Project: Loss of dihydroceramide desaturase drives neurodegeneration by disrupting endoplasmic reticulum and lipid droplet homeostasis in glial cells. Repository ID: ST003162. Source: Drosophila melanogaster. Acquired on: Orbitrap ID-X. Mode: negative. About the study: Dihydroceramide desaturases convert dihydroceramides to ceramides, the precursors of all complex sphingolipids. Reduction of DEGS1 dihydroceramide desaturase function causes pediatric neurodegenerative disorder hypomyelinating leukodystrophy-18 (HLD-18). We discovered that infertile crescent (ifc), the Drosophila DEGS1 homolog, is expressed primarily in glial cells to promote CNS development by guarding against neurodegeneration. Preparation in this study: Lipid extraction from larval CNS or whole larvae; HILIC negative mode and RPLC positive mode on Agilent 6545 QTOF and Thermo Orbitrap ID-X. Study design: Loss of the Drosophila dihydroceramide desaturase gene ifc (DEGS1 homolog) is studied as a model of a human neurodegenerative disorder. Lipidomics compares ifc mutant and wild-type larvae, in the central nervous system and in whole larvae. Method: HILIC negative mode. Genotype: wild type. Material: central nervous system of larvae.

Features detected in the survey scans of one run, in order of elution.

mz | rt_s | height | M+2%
164.072 | 921 | 3.4e3 | -
136.051 | 921 | 3.4e3 | -
141.030 | 921 | 3.2e3 | -
214.833 | 921 | 3.0e3 | -
144.057 | 921 | 3.0e3 | -
139.051 | 921 | 2.7e3 | -
135.056 | 921 | 2.1e3 | -
155.036 | 921 | 1.8e3 | -
94.030 | 923 | 3.6e3 | -
93.035 | 923 | 2.8e3 | -
105.046 | 923 | 2.7e3 | -
120.972 | 923 | 2.2e3 | -
136.077 | 923 | 2.1e3 | -
108.045 | 923 | 2.1e3 | -
94.980 | 925 | 2.4e4 | -
113.036 | 925 | 2.1e4 | -
134.047 | 925 | 1.1e4 | -
138.031 | 925 | 4.5e3 | -
85.029 | 925 | 3.2e3 | -
122.025 | 925 | 3.2e3 | -
283.259 | 925 | 3.1e3 | -
99.926 | 925 | 1.9e3 | -
93.019 | 927 | 6.4e3 | -
116.025 | 927 | 4.4e3 | -
86.025 | 927 | 4.1e3 | -
127.051 | 927 | 3.6e3 | -
96.009 | 927 | 3.0e3 | -
67.030 | 927 | 2.9e3 | -
117.929 | 927 | 2.8e3 | -
88.988 | 927 | 2.1e3 | -
154.026 | 927 | 2.1e3 | -
148.061 | 927 | 2.0e3 | -
118.009 | 927 | 1.8e3 | -
157.052 | 928 | 9.9e3 | -
123.056 | 928 | 3.3e3 | -
107.050 | 928 | 3.1e3 | -
144.020 | 928 | 3.0e3 | -
162.982 | 928 | 2.9e3 | -
146.025 | 928 | 1.9e3 | -
129.056 | 930 | 3.8e3 | -
166.957 | 930 | 2.6e3 | -
115.051 | 930 | 2.1e3 | -
127.897 | 930 | 2.1e3 | -
138.031 | 932 | 4.5e3 | -
111.056 | 932 | 3.7e3 | -
142.041 | 932 | 3.1e3 | -
73.029 | 932 | 2.0e3 | -
125.035 | 934 | 3.8e3 | -
120.057 | 934 | 3.2e3 | -
113.024 | 934 | 2.1e3 | -
82.030 | 936 | 1.8e4 | -
157.052 | 936 | 1.0e4 | -
88.004 | 936 | 4.0e3 | -
78.959 | 936 | 3.8e3 | -
94.030 | 936 | 3.6e3 | -
136.040 | 936 | 3.4e3 | -
388.868 | 936 | 1.9e3 | -
114.936 | 938 | 6.7e3 | -
94.013 | 938 | 4.0e3 | -
112.004 | 938 | 4.0e3 | -
171.067 | 938 | 3.7e3 | -
103.015 | 938 | 3.3e3 | -
129.055 | 938 | 3.2e3 | -
116.934 | 938 | 3.1e3 | -
150.056 | 938 | 2.2e3 | -
158.950 | 938 | 1.9e3 | -
127.015 | 940 | 2.6e3 | -
153.030 | 940 | 2.1e3 | -
67.030 | 940 | 1.9e3 | -
117.019 | 942 | 4.1e3 | -
144.057 | 942 | 2.8e3 | -
155.046 | 942 | 2.5e3 | -
191.020 | 942 | 2.3e3 | -
162.031 | 942 | 2.3e3 | -
144.066 | 942 | 1.9e3 | -
89.024 | 944 | 2.0e4 | -
85.029 | 944 | 3.2e3 | -
103.015 | 944 | 2.7e3 | -
139.051 | 944 | 2.6e3 | -
127.897 | 944 | 2.3e3 | -
143.071 | 944 | 2.0e3 | -
93.019 | 946 | 6.2e3 | -
74.994 | 948 | 5.7e3 | -
162.982 | 950 | 2.8e3 | -
135.056 | 950 | 2.1e3 | -
124.040 | 952 | 4.9e3 | -
138.031 | 952 | 4.5e3 | -
99.019 | 954 | 8.8e3 | -
83.024 | 956 | 7.6e3 | -
